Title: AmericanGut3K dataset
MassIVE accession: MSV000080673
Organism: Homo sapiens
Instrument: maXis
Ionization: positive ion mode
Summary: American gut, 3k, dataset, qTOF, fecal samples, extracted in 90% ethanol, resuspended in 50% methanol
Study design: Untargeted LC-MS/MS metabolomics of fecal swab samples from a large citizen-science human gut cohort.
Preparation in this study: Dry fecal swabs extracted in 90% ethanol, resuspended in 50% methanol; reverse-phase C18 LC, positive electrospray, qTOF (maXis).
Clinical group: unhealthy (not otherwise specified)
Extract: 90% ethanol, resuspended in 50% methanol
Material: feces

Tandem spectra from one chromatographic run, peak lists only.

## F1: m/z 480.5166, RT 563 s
480.5153:100 98.9862:25 311.1394:13 315.1909:9 331.1792:9 229.2679:8 100.9865:8 231.1779:8 156.1842:7 284.2860:7 357.1991:7 268.1765:7 239.0828:6 256.2685:6 373.2970:6 151.0756:6 256.2929:6 435.2929:6

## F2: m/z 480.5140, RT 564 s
480.5159:100 98.9835:13 87.0453:6 98.9680:4 99.1163:3 256.2639:3 321.7132:3 267.1784:3 341.1623:3 228.2269:3 80.9719:3 286.1858:3 478.4364:3 178.0941:2 199.1690:2 242.2829:2 229.2402:2 265.2514:2

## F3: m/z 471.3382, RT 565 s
471.3369:100 104.9934:26 468.5393:14 137.1310:7 469.5373:7 469.2680:7 388.3126:6 409.3958:6 209.1347:6 97.0993:6 412.3204:5 147.1142:5 303.1296:4 469.4840:4 121.1047:4 452.6975:4 451.8163:3

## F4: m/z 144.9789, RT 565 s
121.9653:100 144.9791:18 131.9594:13 123.9633:3

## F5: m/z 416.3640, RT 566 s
416.3638:100 151.0759:53 191.1042:16 152.0776:15 150.0688:10 165.0894:9 128.0981:6 192.1044:6 239.0997:6 205.1180:5 176.1139:5 219.1364:5 123.0752:4 373.3127:4 119.0886:4 187.1092:4 306.2570:4 387.2351:4

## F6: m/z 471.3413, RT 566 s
471.3383:100 468.5389:21 104.9926:12 468.4130:11 101.0711:9 153.1331:7 469.1742:6 133.0849:5 185.0901:5 469.7899:5 411.3270:4 469.3192:4 468.4933:4

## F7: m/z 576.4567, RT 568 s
576.4612:100 517.4250:10 574.3833:8 399.1196:6 573.4382:6 140.0648:6 193.1286:6 536.5701:5 333.2820:5 573.3585:5 227.2092:5 310.3141:5 295.2358:4 109.0987:4 457.3272:4 537.2938:4 135.0797:4 402.3343:4

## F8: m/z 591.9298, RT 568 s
283.2619:100 590.3983:89 227.2028:84 591.9321:80 255.2285:71 284.2681:68 589.4287:61 549.5931:50 535.5615:46 154.1065:45 161.1302:43 347.3539:43 588.5679:39 461.0304:38 339.2950:37 186.1188:36 133.0867:33 310.2975:33

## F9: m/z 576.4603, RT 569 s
576.4650:100 573.3937:23 572.9056:16 574.3685:14 227.2046:12 535.7590:10 311.3173:9 573.3312:9 536.5784:9 441.3406:8 140.0816:8 186.1147:8 574.4609:8 527.3370:8 538.5177:7 552.3182:6 331.2299:6 135.0796:6

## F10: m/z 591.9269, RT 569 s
591.9182:100 227.1919:68 311.2918:64 588.8854:57 133.0845:56 589.3932:56 255.2303:54 308.7259:39 575.6061:39 533.3876:38 537.5817:38 588.5441:36 283.2640:33 310.3189:33 228.2001:30 239.2358:30 299.0677:30 590.3577:30

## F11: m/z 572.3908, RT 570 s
572.3913:100 569.5656:17 227.1953:17 570.4176:14 570.5815:11 569.9081:11 228.1939:9 81.0358:7 133.0848:7 283.2549:7 423.3839:6 150.0871:5 331.3163:5 300.2485:5 570.3079:5 122.0115:5 303.3028:5 531.3145:5

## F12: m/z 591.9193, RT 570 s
589.4174:100 589.3705:84 590.4106:62 310.3415:52 133.0840:51 589.4680:40 255.2334:38 359.2380:35 587.2094:35 81.0305:34 166.0955:34 312.3242:34 284.2480:32 199.1674:30 440.3661:30 101.0689:29 247.2423:27 591.9112:27

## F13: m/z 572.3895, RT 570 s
572.3937:100 570.4191:27 227.2045:23 570.4777:21 311.2917:11 570.5447:11 283.2656:11 270.3136:10 287.1978:10 569.3182:10 184.1756:9 510.6864:9 334.2386:8 100.0819:8 95.0733:8 553.3840:8 149.1065:7 567.9983:7

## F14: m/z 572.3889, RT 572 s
572.3937:100 570.5479:16 570.4546:14 284.2951:12 552.5322:12 569.5842:10 569.3117:10 258.2793:7 570.6099:6 560.8987:6 227.1950:5 266.2855:5 175.1005:5 239.2581:5 313.2427:5 469.3380:5 311.2762:5 570.3059:5

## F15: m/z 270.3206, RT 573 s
85.1005:100 195.1200:30 267.7672:23 228.1121:19 97.1079:15

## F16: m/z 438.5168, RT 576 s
98.9833:100 116.9952:5 268.1724:4 100.9881:3

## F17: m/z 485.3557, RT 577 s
485.3531:100 133.0197:17 134.0298:10 119.0048:10 482.2697:7 482.5550:7 163.1472:7 382.9631:6 151.0335:6 466.4006:6 247.2121:6 411.3173:6 81.0633:5 293.9384:5 483.3800:5 123.1150:5 98.9863:4 437.3427:4

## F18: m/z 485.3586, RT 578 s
485.3599:100 119.0075:17 133.0247:15 248.2504:8 265.2516:8 337.3576:7 482.4780:7 447.2101:6 465.3698:6 482.1719:6 482.3664:6 483.5665:6 359.1808:5 407.0836:5 183.1728:4 283.2418:4 135.1173:4 483.3668:4

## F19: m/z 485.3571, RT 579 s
485.3562:100 119.0083:29 483.3756:10 482.5589:7 426.8294:6 472.4352:4 412.3086:4 479.6823:4 218.1217:3 467.3528:3 483.2812:3

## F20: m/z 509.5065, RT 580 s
509.5003:100 282.2797:70 254.2544:42 255.2536:26 253.2620:24 281.2908:24 271.2922:17 271.2721:16 226.2087:10 466.3697:10 507.3304:10 507.2844:10 311.3152:8 265.2178:8 299.2974:8 447.2598:7 178.0321:7 506.5682:7

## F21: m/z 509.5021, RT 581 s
254.2486:100 509.5070:85 282.2781:75 255.2471:33 299.3048:29 253.2648:22 281.2942:18 226.2176:15 283.2725:15 271.2762:11 451.3022:9 325.2354:9 506.9903:9 145.1031:8 256.3011:8 281.2592:8 300.2992:8 214.2449:7

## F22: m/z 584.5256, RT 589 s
524.5054:100 584.5275:51 566.5071:34 525.5062:33 252.2707:26 270.2779:15 567.5331:12 261.2287:9 581.4534:9 278.2745:8 582.3565:8 566.8546:7 89.0573:7 191.1802:6 272.2577:6 582.1907:6 288.9271:6 479.3165:5

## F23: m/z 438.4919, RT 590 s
98.9831:100 116.9935:18 177.1622:14 84.0816:8 214.2510:8 268.1737:8 145.0878:7 87.0434:7 137.1328:7 235.1326:5 379.1973:4 394.3145:4

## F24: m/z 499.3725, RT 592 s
499.3724:100 133.0222:24 411.3170:7 497.3474:3 457.2766:3 496.5625:2 87.0405:2 134.0330:2 471.2569:2 457.3351:2 497.3001:2 497.2354:2 412.3261:2 496.5238:2 497.5894:2 495.5752:2 496.2585:2 497.8216:2

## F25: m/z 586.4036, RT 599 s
586.4042:100 566.5513:17 583.9123:10 583.2489:8 569.4803:7 255.1570:7 254.0512:7 584.3817:7 583.3689:6 227.1904:6 159.0237:6 583.4785:6 548.5356:6 584.1826:6 117.0937:5 265.2031:5 445.2730:5 567.5694:5

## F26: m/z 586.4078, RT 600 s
586.4066:100 583.3933:13 538.5656:8 175.1417:7 233.1785:6 305.2381:6 158.9635:6 119.0859:5 262.8680:5 583.8967:5 567.4935:5 80.9493:5 280.2920:5 308.2948:5 327.2693:5 566.4734:5 543.0383:4 567.3623:4

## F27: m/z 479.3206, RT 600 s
479.3223:100 228.2682:9 311.1335:8 87.0434:7 279.7883:6 124.9384:6 200.1986:6 432.3523:6 256.3004:6 147.1051:6 338.9680:6 392.3377:5 283.2661:5 431.2534:5 262.7760:4 415.3409:4

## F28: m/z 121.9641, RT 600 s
121.9661:100 122.0964:12 122.0768:4

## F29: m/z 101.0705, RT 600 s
101.0701:100 83.7214:10

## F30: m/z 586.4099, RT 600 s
586.4062:100 228.2033:11 392.8722:9 584.5318:9 265.7368:9 150.0938:8 545.5557:8 81.0683:7 163.1469:7 526.5598:7 206.1430:7 484.4276:7 493.2914:7 582.3851:7 175.1038:6 202.1198:6 508.2858:6 157.0968:6

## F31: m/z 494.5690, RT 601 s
494.5626:100 337.8235:3 492.5605:3 158.1503:3 181.0286:3 336.7932:2 361.8942:2 390.9514:2 379.7868:2 242.2829:2 435.3532:2 491.4503:2 291.8000:2 359.2139:2 447.9053:2 455.3037:2 361.0464:2 478.8176:2

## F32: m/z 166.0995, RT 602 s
166.0986:100 124.0838:59 113.0301:7 125.0711:7 138.0749:7 148.0862:6 123.0797:5 125.0914:4

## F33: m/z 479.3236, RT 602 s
479.3206:100 98.9835:26 311.1377:17 365.1321:11 314.2751:10 345.2389:8 281.0712:7 285.0983:7 351.0032:7 477.3059:7 270.1688:7 184.8855:6 476.3039:6

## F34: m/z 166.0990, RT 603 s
124.0868:100 166.0968:69 148.0846:12 124.0597:11 107.0573:6 112.0836:5 125.0686:4

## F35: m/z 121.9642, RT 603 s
121.9659:100 103.9579:2

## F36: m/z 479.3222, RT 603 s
479.3237:100 98.9857:10 311.1360:9 476.3465:5 436.3572:5 175.9501:4 476.3119:4 233.0204:4 436.9868:4 440.6714:4 329.1433:4 477.1141:4 87.0446:4 124.9386:3 477.3102:3 345.2246:3 219.1344:3 399.7978:3

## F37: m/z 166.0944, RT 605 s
124.0845:100 166.0967:70 148.0813:13 123.0554:9 125.0679:9 125.0881:7 123.0900:5

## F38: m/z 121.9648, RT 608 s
121.9651:100 98.9486:5

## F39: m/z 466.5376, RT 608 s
466.5342:100 464.5214:5 464.4325:5 239.1431:4 263.0874:4 205.1912:4 243.2861:4 347.2526:3 81.0701:3 399.1563:2

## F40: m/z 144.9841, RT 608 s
121.9651:100 144.9807:36 131.9604:11 123.9637:3

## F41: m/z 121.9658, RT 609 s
121.9645:100 122.0680:9 122.0909:6

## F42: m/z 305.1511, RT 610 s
90.9757:100 302.7162:72 155.9562:58 212.2351:47 124.0865:37 303.1369:37 151.0040:35 267.9143:35 222.1256:33

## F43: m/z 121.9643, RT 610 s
121.9647:100 113.7669:3

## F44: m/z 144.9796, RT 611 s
121.9652:100 144.9809:29 131.9617:13

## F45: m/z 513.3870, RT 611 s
513.3910:100 133.0204:23 256.2719:13 165.0944:8 510.5670:7 499.3151:7 511.3562:7 119.0082:6 138.1308:6 284.1766:6 470.3205:6 470.4410:6 505.3341:6 511.2354:6 300.2937:6 511.4562:6 163.1478:5 283.2689:5

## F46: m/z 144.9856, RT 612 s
121.9652:100 131.9594:13 123.9634:3

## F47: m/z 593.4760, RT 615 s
593.4811:100 310.3135:13 591.3303:10 575.5619:7 590.3975:6 574.5518:6 256.2400:6 458.3502:6 591.9202:6 590.3491:5 525.2850:5 591.3743:4

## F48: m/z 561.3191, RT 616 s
559.3821:100 515.3115:10 119.0651:8 185.1581:8 559.5215:8 263.1478:7 539.3070:7 489.8661:6 445.2464:6 138.1034:5 320.2639:5 192.9870:5 412.3751:5 542.4108:5 265.2457:5 558.5853:5 309.3320:4 457.2686:4

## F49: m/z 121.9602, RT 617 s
121.9651:100 122.0956:8

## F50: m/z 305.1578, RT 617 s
305.1579:100 212.2365:32 303.1451:10 194.9780:7 193.1287:5

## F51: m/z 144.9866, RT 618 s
121.9652:100 131.9600:15

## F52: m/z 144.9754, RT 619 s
121.9655:100 131.9610:12

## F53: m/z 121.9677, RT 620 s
121.9649:100 122.0945:5 122.0615:5

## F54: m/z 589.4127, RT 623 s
589.4108:100 587.5549:53 586.4661:16 587.4070:16 115.0761:12 466.5395:10 285.8629:9 484.1392:9 200.0839:9 521.9372:9 137.1307:9 586.3926:9 582.3809:8 585.8937:8 586.0665:7 371.2344:7 543.3463:7 563.3701:6

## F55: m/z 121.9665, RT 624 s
121.9647:100 103.9577:3

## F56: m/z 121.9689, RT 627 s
121.9651:100 100.9418:5 82.0660:4

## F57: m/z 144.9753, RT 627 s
121.9647:100 131.9598:12

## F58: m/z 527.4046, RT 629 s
527.4067:100 525.2866:84 133.0226:29 523.6262:12 436.2258:12 134.0268:11 169.1184:10 479.3928:9 525.6238:9 270.1418:9 322.2141:8 525.2128:7 393.0776:7 524.4640:7 231.0229:6 525.0172:6

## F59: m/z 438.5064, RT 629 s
438.5024:100 240.2307:7 98.9876:7 434.2063:5 118.9994:4 291.1553:4 271.2388:4 436.2054:4 436.0204:4 323.1435:3 406.7858:3 435.8482:3 89.0582:3

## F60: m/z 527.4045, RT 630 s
527.4019:100 525.2828:26 133.0245:23 525.3721:19 524.6085:10 205.1077:9 525.2271:9 518.8743:8 465.2293:7 175.1443:6 469.3167:6 199.1721:6 293.2465:6 496.8452:6 327.2025:5 476.2953:5 525.8408:5 467.5369:5

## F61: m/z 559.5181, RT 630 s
559.5189:100 515.3282:1 557.5209:1 556.9929:1 553.4638:1 556.6158:1 557.3966:1 198.9675:1 461.1172:1 520.2667:1 267.1735:1 199.0694:1 87.0423:1 519.2609:1 282.2623:1 358.0223:1 501.5028:1 331.1737:1
